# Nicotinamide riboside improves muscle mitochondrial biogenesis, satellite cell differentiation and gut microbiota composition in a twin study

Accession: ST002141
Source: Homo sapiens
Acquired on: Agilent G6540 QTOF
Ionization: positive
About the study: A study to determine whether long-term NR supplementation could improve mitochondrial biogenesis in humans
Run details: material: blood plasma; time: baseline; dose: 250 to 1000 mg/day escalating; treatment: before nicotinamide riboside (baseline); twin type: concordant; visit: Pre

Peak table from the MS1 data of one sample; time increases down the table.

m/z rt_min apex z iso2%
265.114 5.25 6.8e2 - -
209.138 5.25 6.1e2 - -
383.391 5.25 3.9e2 - -
245.160 5.26 1.3e3 - -
615.483 5.26 5.2e2 - -
322.285 5.26 4.8e2 - -
109.075 5.26 4.7e2 - -
80.948 5.27 1.7e3 - -
174.123 5.27 8.6e2 - -
450.317 5.27 5.5e2 - -
407.332 5.27 4.3e2 - -
378.327 5.27 4.3e2 - -
136.111 5.27 4.0e2 - -
250.178 5.28 7.6e2 - -
330.097 5.28 5.2e2 - -
148.098 5.28 4.7e2 - -
205.060 5.29 1.5e3 - -
132.102 5.29 1.3e3 - -
129.103 5.29 9.6e2 - -
425.366 5.29 5.3e2 - -
309.225 5.29 4.8e2 - -
316.319 5.29 4.5e2 - -
244.191 5.29 4.2e2 - -
215.136 5.30 6.3e2 - -
227.176 5.30 6.1e2 - -
334.135 5.31 5.9e2 - -
416.145 5.32 1.4e3 - -
376.301 5.32 8.8e2 - -
472.169 5.32 7.9e2 - -
387.125 5.32 4.7e2 - -
223.118 5.32 4.6e2 - -
572.235 5.32 4.1e2 - -
571.463 5.32 3.9e2 - -
359.124 5.33 2.1e3 - -
123.044 5.33 2.0e3 - -
501.197 5.33 1.9e3 1 -
119.050 5.33 1.2e3 - -
386.126 5.33 9.7e2 - -
147.045 5.33 9.4e2 - -
457.160 5.33 6.3e2 - -
224.095 5.33 5.2e2 - -
213.142 5.33 5.0e2 - -
221.026 5.34 1.3e3 - -
599.233 5.34 8.7e2 - -
294.032 5.34 6.3e2 - -
284.003 5.34 5.4e2 - -
157.133 5.34 5.3e2 - -
569.379 5.34 4.7e2 - -
513.418 5.34 4.1e2 - -
701.408 5.34 4.0e2 - -
266.172 5.35 1.1e3 - -
334.138 5.35 5.8e2 - -
432.120 5.35 4.7e2 - -
170.129 5.35 4.7e2 - -
315.084 5.35 4.6e2 - -
284.295 5.36 1.0e3 - -
155.080 5.36 5.8e2 - -
559.516 5.36 5.2e2 - -
469.389 5.36 4.1e2 - -
395.358 5.36 4.1e2 - -
209.135 5.36 3.9e2 - -
79.990 5.38 9.6e2 - -
145.985 5.38 6.2e2 - -
211.067 5.38 5.4e2 - -
446.133 5.38 5.1e2 - -
362.329 5.38 4.6e2 - -
156.949 5.38 4.3e2 - -
276.143 5.39 1.9e3 - -
406.329 5.39 1.0e3 - -
199.129 5.39 9.6e2 - -
142.097 5.39 8.6e2 - -
377.323 5.39 7.8e2 - -
163.060 5.39 5.6e2 - -
474.187 5.39 4.2e2 - -
394.352 5.40 2.1e3 - -
256.175 5.40 5.4e2 - -
452.393 5.41 1.3e3 - -
223.154 5.41 7.1e2 - -
414.269 5.41 7.0e2 - -
244.078 5.41 6.5e2 - -
450.315 5.41 5.4e2 - -
361.326 5.42 2.4e3 - -
367.142 5.42 1.0e3 1 -
226.160 5.42 7.3e2 - -
206.061 5.42 5.3e2 - -
226.127 5.42 4.0e2 - -
128.082 5.43 5.7e2 - -
414.265 5.43 4.5e2 - -
289.071 5.43 4.2e2 - -
540.446 5.44 9.8e2 - -
210.158 5.44 6.3e2 - -
82.945 5.44 5.8e2 - -
272.232 5.44 5.3e2 - -
288.087 5.45 5.7e2 - -
209.139 5.45 5.6e2 - -
251.178 5.45 4.3e2 - -
156.112 5.45 4.2e2 - -
413.265 5.46 2.0e3 - -
199.100 5.46 7.5e2 - -
336.310 5.46 7.1e2 - -
435.319 5.46 5.6e2 - -
204.121 5.46 4.6e2 - -
300.202 5.46 3.8e2 - -
212.173 5.46 3.8e2 - -
452.390 5.47 1.2e3 - -
295.211 5.47 5.9e2 - -
702.527 5.47 4.0e2 - -
685.433 5.48 9.2e2 1 -
114.064 5.48 5.0e2 - -
212.147 5.49 1.1e3 - -
138.057 5.49 7.0e2 - -
557.443 5.49 5.8e2 - -
65.019 5.49 5.4e2 - -
152.071 5.49 4.9e2 - -
187.059 5.49 4.5e2 - -
195.186 5.49 4.0e2 - -
358.307 5.50 5.3e2 - -
158.093 5.50 4.2e2 - -
414.270 5.51 8.6e2 - -
145.097 5.51 6.8e2 - -
322.286 5.51 4.4e2 - -
180.087 5.52 2.2e3 1 -
114.055 5.52 4.8e2 - -
221.025 5.53 2.0e3 - -
391.102 5.53 1.9e3 - -
413.083 5.53 1.8e3 - -
239.149 5.53 9.4e2 - -
502.199 5.53 6.2e2 - -
276.143 5.53 3.9e2 - -
161.093 5.54 1.2e3 - -
390.104 5.54 6.2e2 - -
453.396 5.54 6.1e2 - -
212.176 5.54 5.3e2 - -
208.134 5.54 4.4e2 - -
187.079 5.54 4.2e2 - -
672.525 5.54 4.1e2 - -
173.129 5.56 2.4e3 - -
266.170 5.56 1.0e3 - -
237.234 5.57 4.5e2 - -
59.060 5.57 3.9e2 - -
143.081 5.58 9.2e2 - -
441.995 5.59 1.8e3 - -
251.036 5.59 1.7e3 - -
463.979 5.59 9.7e2 - -
143.049 5.59 5.9e2 - -
148.004 5.60 2.2e3 - -
545.028 5.60 1.9e3 - -
132.075 5.60 5.1e2 - -
210.162 5.60 4.6e2 - -
923.006 5.60 4.0e2 - -
212.103 5.61 1.9e3 - -
382.379 5.61 1.3e3 - -
231.084 5.61 6.5e2 - -
305.960 5.61 5.7e2 - -
670.269 5.61 5.0e2 - -
145.077 5.61 4.4e2 - -
185.959 5.62 5.1e2 - -
237.231 5.62 4.7e2 - -
284.292 5.63 1.2e3 - -
784.521 5.63 4.8e2 1 -
223.116 5.63 4.4e2 - -
230.096 5.64 1.5e3 - -
168.123 5.64 1.1e3 - -
80.948 5.64 5.5e2 - -
199.130 5.65 1.4e3 - -
173.078 5.66 1.1e3 - -
105.042 5.66 1.1e3 - -
217.105 5.66 5.5e2 - -
309.226 5.66 3.8e2 - -
90.977 5.67 2.0e3 - -
294.939 5.67 1.3e3 - -
144.063 5.67 1.1e3 - -
198.159 5.67 1.1e3 - -
203.054 5.67 1.0e3 - -
250.177 5.67 9.2e2 - -
351.330 5.67 4.8e2 - -
281.198 5.67 4.5e2 - -
125.032 5.67 4.5e2 - -
158.963 5.68 1.9e3 - -
133.982 5.68 4.6e2 - -
127.050 5.68 4.3e2 - -
496.423 5.69 1.1e3 - -
392.290 5.69 4.9e2 - -
361.021 5.69 4.3e2 - -
317.056 5.70 7.8e2 - -
784.527 5.70 7.1e2 1 -
208.133 5.70 6.0e2 - -
409.371 5.70 4.9e2 - -
501.200 5.70 4.5e2 - -
707.489 5.70 4.4e2 - -
57.034 5.71 5.9e2 - -
395.359 5.71 5.9e2 - -
235.128 5.71 4.1e2 - -
310.310 5.72 1.6e3 - -
56.049 5.72 1.1e3 - -
203.103 5.72 7.2e2 - -
223.154 5.72 6.9e2 - -
189.087 5.72 5.9e2 - -
664.455 5.72 4.7e2 - -
123.055 5.72 4.0e2 - -
